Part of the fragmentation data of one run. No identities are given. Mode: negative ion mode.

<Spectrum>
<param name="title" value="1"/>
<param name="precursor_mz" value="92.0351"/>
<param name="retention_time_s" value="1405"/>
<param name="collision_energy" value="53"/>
<Mz>77.062 92.035</Mz>
<I>36 999</I>
</Spectrum>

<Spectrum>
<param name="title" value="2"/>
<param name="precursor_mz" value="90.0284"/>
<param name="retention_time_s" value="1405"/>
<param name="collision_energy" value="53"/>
<Mz>58.051 60.014 87.749 90.029</Mz>
<I>59 63 72 999</I>
</Spectrum>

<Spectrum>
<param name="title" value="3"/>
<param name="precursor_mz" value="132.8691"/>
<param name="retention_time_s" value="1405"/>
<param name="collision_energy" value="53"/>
<Mz>52.728 54.275 55.086 66.313 86.026 91.463 132.869</Mz>
<I>62 57 64 61 53 63 999</I>
</Spectrum>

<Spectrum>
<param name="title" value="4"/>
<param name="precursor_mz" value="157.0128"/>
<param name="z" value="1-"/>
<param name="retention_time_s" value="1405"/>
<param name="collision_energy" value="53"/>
<Mz>53.857 60.628 71.171 75.409 82.320 89.025 89.519 91.377 100.932 143.164 150.717</Mz>
<I>130 125 119 135 144 999 135 152 134 133 164</I>
</Spectrum>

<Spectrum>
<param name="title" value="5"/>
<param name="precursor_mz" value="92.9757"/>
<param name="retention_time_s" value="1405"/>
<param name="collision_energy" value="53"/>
<Mz>50.908 85.112 90.563</Mz>
<I>637 999 813</I>
</Spectrum>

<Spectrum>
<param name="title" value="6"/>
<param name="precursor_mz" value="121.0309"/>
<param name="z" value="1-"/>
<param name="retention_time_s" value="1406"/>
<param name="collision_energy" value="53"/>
<Mz>61.988 62.912 66.005 94.031</Mz>
<I>710 380 379 999</I>
</Spectrum>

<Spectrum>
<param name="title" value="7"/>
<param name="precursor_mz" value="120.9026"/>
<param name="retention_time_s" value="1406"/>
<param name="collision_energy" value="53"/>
<Mz>98.249 114.645</Mz>
<I>999 908</I>
</Spectrum>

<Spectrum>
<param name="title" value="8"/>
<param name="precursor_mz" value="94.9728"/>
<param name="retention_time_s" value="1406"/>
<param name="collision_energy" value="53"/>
<Mz>58.337 61.388 69.103</Mz>
<I>957 999 859</I>
</Spectrum>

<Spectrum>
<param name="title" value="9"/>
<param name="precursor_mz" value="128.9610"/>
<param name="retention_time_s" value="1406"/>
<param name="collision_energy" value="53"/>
<Mz>55.837 60.379 73.949 74.429 84.944 89.739 91.380 94.754 110.833</Mz>
<I>183 209 234 208 999 245 211 211 251</I>
</Spectrum>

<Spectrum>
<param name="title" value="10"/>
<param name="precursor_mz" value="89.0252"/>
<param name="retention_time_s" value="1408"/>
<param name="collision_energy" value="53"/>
<Mz>71.014 87.009 89.025</Mz>
<I>27 20 999</I>
</Spectrum>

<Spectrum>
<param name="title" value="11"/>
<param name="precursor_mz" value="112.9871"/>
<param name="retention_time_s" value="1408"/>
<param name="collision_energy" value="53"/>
<Mz>53.293 59.808 66.583 68.996 84.865 112.987</Mz>
<I>25 24 23 999 25 56</I>
</Spectrum>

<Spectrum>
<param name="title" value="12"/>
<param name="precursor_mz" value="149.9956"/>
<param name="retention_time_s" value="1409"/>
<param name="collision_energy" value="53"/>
<Mz>60.527 65.745 71.226 79.007 79.715 106.006 120.941 129.780</Mz>
<I>704 650 623 769 814 999 662 739</I>
</Spectrum>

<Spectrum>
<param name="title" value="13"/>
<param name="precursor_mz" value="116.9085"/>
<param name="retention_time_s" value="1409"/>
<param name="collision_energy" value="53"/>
<Mz>61.970 73.030 99.927</Mz>
<I>242 386 999</I>
</Spectrum>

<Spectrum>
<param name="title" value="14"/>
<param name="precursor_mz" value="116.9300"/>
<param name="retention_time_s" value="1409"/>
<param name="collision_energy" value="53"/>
<Mz>73.030 85.942 99.927 116.930</Mz>
<I>393 269 999 496</I>
</Spectrum>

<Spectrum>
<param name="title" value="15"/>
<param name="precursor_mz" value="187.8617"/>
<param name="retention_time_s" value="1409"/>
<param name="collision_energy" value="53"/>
<Mz>50.995 61.988 75.931 90.016 141.869 159.880</Mz>
<I>468 831 433 503 999 550</I>
</Spectrum>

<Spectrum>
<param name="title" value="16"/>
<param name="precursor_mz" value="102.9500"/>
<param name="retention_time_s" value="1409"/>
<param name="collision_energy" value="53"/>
<Mz>57.034 59.014 73.029</Mz>
<I>329 999 299</I>
</Spectrum>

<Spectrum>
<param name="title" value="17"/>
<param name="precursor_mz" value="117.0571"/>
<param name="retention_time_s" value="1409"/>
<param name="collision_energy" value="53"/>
<Mz>71.051 73.030 76.994 78.887 99.927 117.057</Mz>
<I>460 647 277 304 999 548</I>
</Spectrum>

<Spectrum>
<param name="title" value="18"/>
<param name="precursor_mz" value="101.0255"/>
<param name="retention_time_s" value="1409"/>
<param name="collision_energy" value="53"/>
<Mz>59.750 62.836 89.623</Mz>
<I>733 872 999</I>
</Spectrum>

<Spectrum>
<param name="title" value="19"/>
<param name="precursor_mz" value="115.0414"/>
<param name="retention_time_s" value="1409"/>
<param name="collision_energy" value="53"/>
<Mz>61.931 78.877 88.111 91.978 92.017</Mz>
<I>961 846 804 999 851</I>
</Spectrum>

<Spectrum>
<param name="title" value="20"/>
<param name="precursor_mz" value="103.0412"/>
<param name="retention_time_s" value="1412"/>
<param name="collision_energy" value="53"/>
<Mz>50.331 52.889 57.034 59.014 71.253 73.392 81.862 84.498 103.041</Mz>
<I>240 267 337 999 288 321 293 297 921</I>
</Spectrum>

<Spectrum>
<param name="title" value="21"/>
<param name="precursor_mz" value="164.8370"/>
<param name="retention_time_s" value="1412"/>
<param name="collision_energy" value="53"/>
<Mz>95.983 135.211 162.593 164.836</Mz>
<I>674 719 800 999</I>
</Spectrum>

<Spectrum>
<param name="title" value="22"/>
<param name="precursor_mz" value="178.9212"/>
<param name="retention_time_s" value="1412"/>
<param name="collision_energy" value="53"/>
<Mz>56.433 57.975 58.493 109.511 118.675 122.895 125.482 161.957</Mz>
<I>739 999 849 736 727 928 733 768</I>
</Spectrum>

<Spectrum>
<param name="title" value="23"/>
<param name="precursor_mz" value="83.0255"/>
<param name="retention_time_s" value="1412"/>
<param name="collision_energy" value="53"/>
<Mz>58.477 62.020 62.643 76.522 83.026</Mz>
<I>300 306 377 340 999</I>
</Spectrum>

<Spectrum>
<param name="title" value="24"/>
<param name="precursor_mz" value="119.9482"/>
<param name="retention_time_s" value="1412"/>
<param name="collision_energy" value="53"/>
<Mz>55.828 61.988</Mz>
<I>171 999</I>
</Spectrum>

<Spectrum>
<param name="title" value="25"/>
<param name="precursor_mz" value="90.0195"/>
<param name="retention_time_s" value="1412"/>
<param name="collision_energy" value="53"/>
<Mz>54.167 68.463 70.336 72.017 72.161 80.189 82.173 86.643</Mz>
<I>871 907 828 842 999 802 908 944</I>
</Spectrum>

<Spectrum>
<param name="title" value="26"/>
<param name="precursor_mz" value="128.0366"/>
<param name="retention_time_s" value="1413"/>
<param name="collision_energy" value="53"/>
<Mz>55.215 82.168 99.048 121.071 128.037</Mz>
<I>565 645 660 563 999</I>
</Spectrum>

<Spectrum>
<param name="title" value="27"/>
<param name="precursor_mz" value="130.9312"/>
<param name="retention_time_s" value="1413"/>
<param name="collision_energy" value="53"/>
<Mz>53.750 68.388 71.416 72.204 74.971 78.118 80.764 85.067 91.974 93.271 93.721 99.272</Mz>
<I>664 854 753 933 859 827 872 999 995 779 953 896</I>
</Spectrum>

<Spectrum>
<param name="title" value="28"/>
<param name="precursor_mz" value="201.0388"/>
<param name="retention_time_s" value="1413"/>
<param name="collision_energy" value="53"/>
<Mz>54.606 71.294 72.277 85.439 89.025 89.421 97.117 97.539</Mz>
<I>394 388 462 396 999 479 501 393</I>
</Spectrum>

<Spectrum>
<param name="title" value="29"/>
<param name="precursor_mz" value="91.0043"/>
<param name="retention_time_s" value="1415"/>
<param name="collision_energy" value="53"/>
<Mz>55.378 68.635 82.168 83.983 89.162</Mz>
<I>860 999 814 862 902</I>
</Spectrum>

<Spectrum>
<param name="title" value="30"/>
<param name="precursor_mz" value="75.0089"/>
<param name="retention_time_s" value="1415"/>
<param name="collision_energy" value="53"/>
<Mz>50.025 75.009</Mz>
<I>61 999</I>
</Spectrum>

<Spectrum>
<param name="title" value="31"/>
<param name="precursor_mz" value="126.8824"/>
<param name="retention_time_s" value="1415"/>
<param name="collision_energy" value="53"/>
<Mz>70.209 82.946 83.976 84.685 90.721 96.191 96.287</Mz>
<I>88 999 82 78 85 87 88</I>
</Spectrum>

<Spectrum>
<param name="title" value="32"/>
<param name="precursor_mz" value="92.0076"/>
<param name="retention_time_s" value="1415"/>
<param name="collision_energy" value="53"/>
<Mz>52.487 61.140 74.024 74.856 74.902 87.722</Mz>
<I>507 601 999 609 699 691</I>
</Spectrum>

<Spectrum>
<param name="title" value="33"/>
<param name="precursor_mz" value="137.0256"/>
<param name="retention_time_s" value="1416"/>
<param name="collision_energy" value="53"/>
<Mz>54.916 80.007 93.036 133.006</Mz>
<I>206 212 999 255</I>
</Spectrum>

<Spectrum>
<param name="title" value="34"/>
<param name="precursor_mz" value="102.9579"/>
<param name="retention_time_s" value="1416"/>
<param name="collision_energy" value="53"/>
<Mz>57.034 59.014 73.030</Mz>
<I>872 999 449</I>
</Spectrum>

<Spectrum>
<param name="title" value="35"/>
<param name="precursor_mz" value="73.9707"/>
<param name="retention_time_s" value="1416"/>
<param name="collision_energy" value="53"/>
<Mz>60.554 61.515 69.806 70.407</Mz>
<I>632 701 999 640</I>
</Spectrum>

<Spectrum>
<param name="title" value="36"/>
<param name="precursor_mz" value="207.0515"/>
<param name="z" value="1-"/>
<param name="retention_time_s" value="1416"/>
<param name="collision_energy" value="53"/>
<Mz>60.891 91.973 118.995 134.919 142.064 146.986 189.171</Mz>
<I>856 934 999 856 846 919 903</I>
</Spectrum>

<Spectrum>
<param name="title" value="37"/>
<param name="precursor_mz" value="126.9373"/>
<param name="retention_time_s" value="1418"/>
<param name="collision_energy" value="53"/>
<Mz>55.686 61.887 63.003 82.947 96.321</Mz>
<I>136 169 178 999 153</I>
</Spectrum>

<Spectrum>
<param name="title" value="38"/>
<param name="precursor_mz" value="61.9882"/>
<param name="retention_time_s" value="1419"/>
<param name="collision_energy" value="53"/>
<Mz>61.988</Mz>
<I>999</I>
</Spectrum>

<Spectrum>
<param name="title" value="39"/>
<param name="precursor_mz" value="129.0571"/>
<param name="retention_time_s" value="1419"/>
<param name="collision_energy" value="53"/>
<Mz>74.885 84.944 91.973 99.857 101.895</Mz>
<I>449 999 506 469 423</I>
</Spectrum>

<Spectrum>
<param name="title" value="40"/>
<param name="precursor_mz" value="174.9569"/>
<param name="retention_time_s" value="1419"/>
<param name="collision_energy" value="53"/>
<Mz>51.051 60.908 67.895 67.899 70.886 90.972 96.873 118.968 131.153 146.963 172.197 174.956</Mz>
<I>108 117 139 118 118 339 148 831 128 999 135 181</I>
</Spectrum>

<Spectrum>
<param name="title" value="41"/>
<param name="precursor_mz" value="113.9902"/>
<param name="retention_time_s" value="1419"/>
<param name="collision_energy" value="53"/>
<Mz>51.273 69.181 75.725</Mz>
<I>797 999 953</I>
</Spectrum>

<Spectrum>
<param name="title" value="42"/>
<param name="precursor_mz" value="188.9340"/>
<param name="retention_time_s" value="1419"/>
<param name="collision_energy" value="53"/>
<Mz>57.461 58.252 60.020 83.538 101.792 103.921 126.010</Mz>
<I>774 840 803 815 894 820 999</I>
</Spectrum>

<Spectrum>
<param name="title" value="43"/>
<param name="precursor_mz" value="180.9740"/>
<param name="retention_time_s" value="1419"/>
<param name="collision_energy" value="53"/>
<Mz>58.299 65.203 66.715 73.379 77.978 78.981 91.973 117.816</Mz>
<I>737 700 667 873 828 789 999 821</I>
</Spectrum>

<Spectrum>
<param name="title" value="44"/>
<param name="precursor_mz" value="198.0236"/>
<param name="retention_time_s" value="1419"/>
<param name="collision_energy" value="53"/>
<Mz>61.988 63.963 68.996 73.896 82.991 91.975 121.909 198.025</Mz>
<I>773 999 728 480 513 663 579 679</I>
</Spectrum>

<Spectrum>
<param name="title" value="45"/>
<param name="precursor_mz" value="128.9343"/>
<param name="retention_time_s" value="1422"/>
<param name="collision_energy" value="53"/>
<Mz>60.903 84.944 111.944</Mz>
<I>277 999 326</I>
</Spectrum>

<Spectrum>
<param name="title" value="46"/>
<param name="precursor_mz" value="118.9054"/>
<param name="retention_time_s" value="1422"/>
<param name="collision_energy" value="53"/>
<Mz>50.427 51.411 53.378 53.585 55.408 60.330 70.464</Mz>
<I>863 791 884 999 772 884 919</I>
</Spectrum>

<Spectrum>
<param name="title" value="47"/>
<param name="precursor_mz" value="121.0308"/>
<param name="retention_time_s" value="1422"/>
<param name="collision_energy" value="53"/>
<Mz>54.259 55.482 57.935 60.338 76.629 81.095 121.031</Mz>
<I>91 81 69 89 102 93 999</I>
</Spectrum>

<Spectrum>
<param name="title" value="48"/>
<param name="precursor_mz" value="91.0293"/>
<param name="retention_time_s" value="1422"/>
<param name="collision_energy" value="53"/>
<Mz>64.920 78.447 80.955 91.029</Mz>
<I>440 451 393 999</I>
</Spectrum>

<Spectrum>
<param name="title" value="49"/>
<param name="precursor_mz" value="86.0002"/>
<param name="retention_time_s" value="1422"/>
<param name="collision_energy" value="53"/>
<Mz>51.554 81.841 86.000</Mz>
<I>350 396 999</I>
</Spectrum>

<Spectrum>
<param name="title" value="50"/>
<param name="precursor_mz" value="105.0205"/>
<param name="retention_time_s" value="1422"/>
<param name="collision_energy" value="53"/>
<Mz>50.627 54.972 56.173 56.829 91.976</Mz>
<I>729 762 756 745 999</I>
</Spectrum>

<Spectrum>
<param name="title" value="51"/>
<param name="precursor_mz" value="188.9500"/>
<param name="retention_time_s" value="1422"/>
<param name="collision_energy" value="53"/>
<Mz>58.737 59.816 62.804 69.452 74.699 84.949 104.512 126.208 135.355 135.523 174.046</Mz>
<I>792 764 815 722 786 838 958 845 913 886 999</I>
</Spectrum>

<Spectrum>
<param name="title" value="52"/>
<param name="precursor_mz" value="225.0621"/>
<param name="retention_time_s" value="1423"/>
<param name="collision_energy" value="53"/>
<Mz>50.324 64.765 72.470 82.396 96.163 96.397 183.578 204.740 206.134 221.062 223.068</Mz>
<I>715 759 878 999 812 955 843 931 946 907 981</I>
</Spectrum>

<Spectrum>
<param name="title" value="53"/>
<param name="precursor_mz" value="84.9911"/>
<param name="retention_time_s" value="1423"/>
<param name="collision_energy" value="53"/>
<Mz>62.117 84.991</Mz>
<I>362 999</I>
</Spectrum>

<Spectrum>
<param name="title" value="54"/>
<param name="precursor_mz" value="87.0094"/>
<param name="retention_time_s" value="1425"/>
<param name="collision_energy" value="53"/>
<Mz>64.035 68.067 76.090 78.994 87.010</Mz>
<I>296 308 255 262 999</I>
</Spectrum>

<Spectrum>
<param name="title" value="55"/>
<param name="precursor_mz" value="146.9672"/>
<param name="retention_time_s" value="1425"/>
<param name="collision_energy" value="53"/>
<Mz>61.988 75.975 87.926 102.950</Mz>
<I>999 34 73 45</I>
</Spectrum>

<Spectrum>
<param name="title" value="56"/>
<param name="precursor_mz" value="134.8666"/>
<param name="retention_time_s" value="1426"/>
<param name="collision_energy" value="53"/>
<Mz>54.781 61.559 80.677 83.475 125.221 134.866</Mz>
<I>47 51 45 49 55 999</I>
</Spectrum>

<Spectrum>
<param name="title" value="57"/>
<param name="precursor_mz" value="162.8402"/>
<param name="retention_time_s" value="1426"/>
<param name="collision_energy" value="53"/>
<Mz>58.917 60.945 88.092 93.022 103.114 117.879 162.841</Mz>
<I>135 126 142 154 152 147 999</I>
</Spectrum>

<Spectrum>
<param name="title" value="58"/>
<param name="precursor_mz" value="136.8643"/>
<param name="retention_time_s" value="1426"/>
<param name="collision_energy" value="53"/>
<Mz>62.987 93.035 94.948 136.864</Mz>
<I>148 400 159 999</I>
</Spectrum>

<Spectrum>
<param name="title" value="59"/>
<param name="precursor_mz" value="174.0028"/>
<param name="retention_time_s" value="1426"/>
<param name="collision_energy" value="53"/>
<Mz>61.988 84.973 89.902 94.069</Mz>
<I>999 44 43 53</I>
</Spectrum>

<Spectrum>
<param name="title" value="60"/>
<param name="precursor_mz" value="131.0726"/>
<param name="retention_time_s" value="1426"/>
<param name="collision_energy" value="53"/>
<Mz>56.643 90.702 131.073</Mz>
<I>558 616 999</I>
</Spectrum>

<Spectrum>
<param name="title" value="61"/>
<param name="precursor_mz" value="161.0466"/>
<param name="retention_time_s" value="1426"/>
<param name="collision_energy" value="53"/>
<Mz>53.482 63.235 68.376 74.787 85.287 91.976 136.935</Mz>
<I>668 829 794 774 918 999 822</I>
</Spectrum>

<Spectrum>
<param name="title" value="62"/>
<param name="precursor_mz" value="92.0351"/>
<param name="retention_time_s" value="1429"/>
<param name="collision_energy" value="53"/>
<Mz>51.303 55.367 71.292 84.807 88.753 90.132 92.035</Mz>
<I>30 30 34 38 35 40 999</I>
</Spectrum>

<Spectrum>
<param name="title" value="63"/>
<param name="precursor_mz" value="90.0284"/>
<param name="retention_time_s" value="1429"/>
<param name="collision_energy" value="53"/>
<Mz>51.819 59.247 61.172 78.997 90.028</Mz>
<I>52 49 51 61 999</I>
</Spectrum>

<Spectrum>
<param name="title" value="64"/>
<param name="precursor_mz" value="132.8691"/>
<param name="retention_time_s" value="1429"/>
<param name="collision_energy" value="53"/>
<Mz>58.903 59.987 91.948 132.869</Mz>
<I>47 50 57 999</I>
</Spectrum>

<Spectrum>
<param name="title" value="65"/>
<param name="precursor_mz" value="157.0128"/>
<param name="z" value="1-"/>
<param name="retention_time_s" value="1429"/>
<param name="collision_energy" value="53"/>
<Mz>76.782 83.213 89.020 89.025 108.813 131.831</Mz>
<I>158 177 182 999 185 192</I>
</Spectrum>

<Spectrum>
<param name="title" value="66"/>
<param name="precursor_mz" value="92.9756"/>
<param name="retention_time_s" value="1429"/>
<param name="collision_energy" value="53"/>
<Mz>53.588 77.761 85.344</Mz>
<I>707 999 797</I>
</Spectrum>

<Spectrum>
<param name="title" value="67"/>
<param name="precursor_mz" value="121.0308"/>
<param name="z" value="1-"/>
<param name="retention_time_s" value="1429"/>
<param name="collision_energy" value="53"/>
<Mz>52.694 54.732 61.988 62.495 94.031 98.748 111.972</Mz>
<I>480 479 999 512 682 568 644</I>
</Spectrum>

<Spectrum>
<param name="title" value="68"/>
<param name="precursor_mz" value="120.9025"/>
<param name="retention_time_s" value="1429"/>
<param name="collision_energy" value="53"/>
<Mz>55.351 57.704</Mz>
<I>784 999</I>
</Spectrum>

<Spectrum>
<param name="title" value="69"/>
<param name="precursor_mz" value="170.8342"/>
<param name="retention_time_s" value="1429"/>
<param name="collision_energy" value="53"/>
<Mz>54.022 60.267 97.390 126.882</Mz>
<I>569 587 683 999</I>
</Spectrum>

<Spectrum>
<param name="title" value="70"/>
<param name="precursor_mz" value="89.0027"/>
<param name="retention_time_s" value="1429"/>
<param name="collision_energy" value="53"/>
<Mz>71.014 87.010</Mz>
<I>999 580</I>
</Spectrum>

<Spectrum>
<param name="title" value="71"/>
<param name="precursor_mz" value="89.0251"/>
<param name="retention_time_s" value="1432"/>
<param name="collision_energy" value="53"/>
<Mz>71.014 87.009 89.025</Mz>
<I>32 16 999</I>
</Spectrum>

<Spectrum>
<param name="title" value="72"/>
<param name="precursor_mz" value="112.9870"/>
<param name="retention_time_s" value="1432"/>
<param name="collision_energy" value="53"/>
<Mz>54.053 67.041 68.996 83.980 112.987</Mz>
<I>20 23 999 23 50</I>
</Spectrum>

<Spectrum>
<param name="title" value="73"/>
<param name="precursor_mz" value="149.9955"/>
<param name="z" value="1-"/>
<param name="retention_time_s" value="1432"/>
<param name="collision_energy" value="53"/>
<Mz>58.459 66.402 72.235 75.641 76.342 79.329 83.238 130.207 149.995</Mz>
<I>526 596 495 510 535 481 612 531 999</I>
</Spectrum>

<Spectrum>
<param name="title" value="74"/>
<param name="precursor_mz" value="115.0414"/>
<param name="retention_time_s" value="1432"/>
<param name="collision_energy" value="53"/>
<Mz>50.975 51.297 60.732 61.311 71.964 74.236 74.259 77.999 92.339</Mz>
<I>750 849 902 950 876 869 975 984 999</I>
</Spectrum>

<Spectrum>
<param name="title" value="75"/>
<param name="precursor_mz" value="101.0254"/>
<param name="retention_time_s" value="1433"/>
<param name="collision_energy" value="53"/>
<Mz>56.795 58.060 59.427 65.421 65.637 81.544</Mz>
<I>847 770 847 999 956 853</I>
</Spectrum>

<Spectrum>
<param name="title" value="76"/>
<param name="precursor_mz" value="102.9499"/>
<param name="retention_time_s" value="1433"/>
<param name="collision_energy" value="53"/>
<Mz>57.034 59.014 73.030 86.004</Mz>
<I>711 999 810 405</I>
</Spectrum>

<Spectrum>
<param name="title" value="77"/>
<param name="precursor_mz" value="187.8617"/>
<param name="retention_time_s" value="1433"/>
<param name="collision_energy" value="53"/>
<Mz>54.249 91.976 111.234 147.577 167.017</Mz>
<I>741 999 833 729 866</I>
</Spectrum>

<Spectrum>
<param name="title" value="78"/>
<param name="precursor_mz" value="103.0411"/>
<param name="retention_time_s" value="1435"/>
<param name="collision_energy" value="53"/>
<Mz>57.034 59.014 73.030 85.880 103.041</Mz>
<I>341 999 373 207 460</I>
</Spectrum>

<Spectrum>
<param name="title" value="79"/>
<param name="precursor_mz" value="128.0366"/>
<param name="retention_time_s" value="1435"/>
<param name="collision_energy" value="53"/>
<Mz>87.012 91.976 95.862 110.099 128.037</Mz>
<I>505 999 536 596 947</I>
</Spectrum>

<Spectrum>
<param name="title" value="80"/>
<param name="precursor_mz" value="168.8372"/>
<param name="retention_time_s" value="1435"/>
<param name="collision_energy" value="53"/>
<Mz>52.930 53.482 79.120 89.757 109.675 168.837</Mz>
<I>575 534 570 574 999 699</I>
</Spectrum>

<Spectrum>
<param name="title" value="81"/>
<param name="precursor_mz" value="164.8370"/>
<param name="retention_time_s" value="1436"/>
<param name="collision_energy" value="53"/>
<Mz>63.938 78.882 82.068 164.838</Mz>
<I>642 648 632 999</I>
</Spectrum>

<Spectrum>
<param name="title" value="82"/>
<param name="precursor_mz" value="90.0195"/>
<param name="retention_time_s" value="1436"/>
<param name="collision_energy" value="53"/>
<Mz>72.140 77.151 81.965</Mz>
<I>999 980 871</I>
</Spectrum>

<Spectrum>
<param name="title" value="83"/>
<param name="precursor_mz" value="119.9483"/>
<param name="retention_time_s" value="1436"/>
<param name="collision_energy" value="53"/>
<Mz>61.988 64.033 67.904 75.032</Mz>
<I>999 123 134 138</I>
</Spectrum>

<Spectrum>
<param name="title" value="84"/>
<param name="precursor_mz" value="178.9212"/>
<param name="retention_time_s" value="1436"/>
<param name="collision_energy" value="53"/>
<Mz>51.882</Mz>
<I>999</I>
</Spectrum>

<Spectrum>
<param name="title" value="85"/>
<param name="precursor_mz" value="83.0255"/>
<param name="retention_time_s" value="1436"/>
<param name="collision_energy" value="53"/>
<Mz>53.365 53.753 54.105 55.385 61.696 65.248 65.468 76.531 83.026</Mz>
<I>245 211 227 195 247 202 220 271 999</I>
</Spectrum>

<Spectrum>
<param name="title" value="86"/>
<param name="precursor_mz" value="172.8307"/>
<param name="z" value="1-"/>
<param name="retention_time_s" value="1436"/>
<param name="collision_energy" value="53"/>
<Mz>50.928 103.935 135.055 145.997 154.949 162.186 172.832</Mz>
<I>432 508 589 565 882 538 999</I>
</Spectrum>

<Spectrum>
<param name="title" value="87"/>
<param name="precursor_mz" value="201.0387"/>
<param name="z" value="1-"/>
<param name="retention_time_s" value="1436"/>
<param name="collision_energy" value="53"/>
<Mz>54.893 57.322 65.265 83.106 84.674 89.025 107.477 166.321</Mz>
<I>253 271 267 287 311 999 270 283</I>
</Spectrum>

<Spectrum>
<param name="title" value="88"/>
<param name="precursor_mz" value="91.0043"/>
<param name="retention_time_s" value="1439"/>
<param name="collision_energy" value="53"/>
<Mz>66.837 72.355 74.652</Mz>
<I>986 999 957</I>
</Spectrum>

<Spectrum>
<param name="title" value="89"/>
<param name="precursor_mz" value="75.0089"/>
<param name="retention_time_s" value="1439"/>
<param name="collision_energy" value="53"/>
<Mz>50.686 54.241 70.227 75.009</Mz>
<I>70 80 77 999</I>
</Spectrum>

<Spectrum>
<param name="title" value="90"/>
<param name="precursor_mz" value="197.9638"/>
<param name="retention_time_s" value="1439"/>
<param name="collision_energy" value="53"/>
<Mz>52.607 55.782 57.563 57.784 61.988 63.962 128.199 153.785 169.115 177.343</Mz>
<I>437 584 449 484 999 697 588 615 580 518</I>
</Spectrum>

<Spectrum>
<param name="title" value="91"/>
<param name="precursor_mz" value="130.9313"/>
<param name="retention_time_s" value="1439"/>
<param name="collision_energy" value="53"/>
<Mz>66.056 82.032 85.066 119.035</Mz>
<I>435 526 999 470</I>
</Spectrum>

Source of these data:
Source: Rattus norvegicus
MS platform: Thermo Q Exactive Orbitrap
This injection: health: control (group housed); material: serum; time: 3 weeks treatment; treatment: vehicle (saline); chromatography: HILIC; SeQuant ZIC-HILIC (150 x 2.1mm,5um); group: Control
Data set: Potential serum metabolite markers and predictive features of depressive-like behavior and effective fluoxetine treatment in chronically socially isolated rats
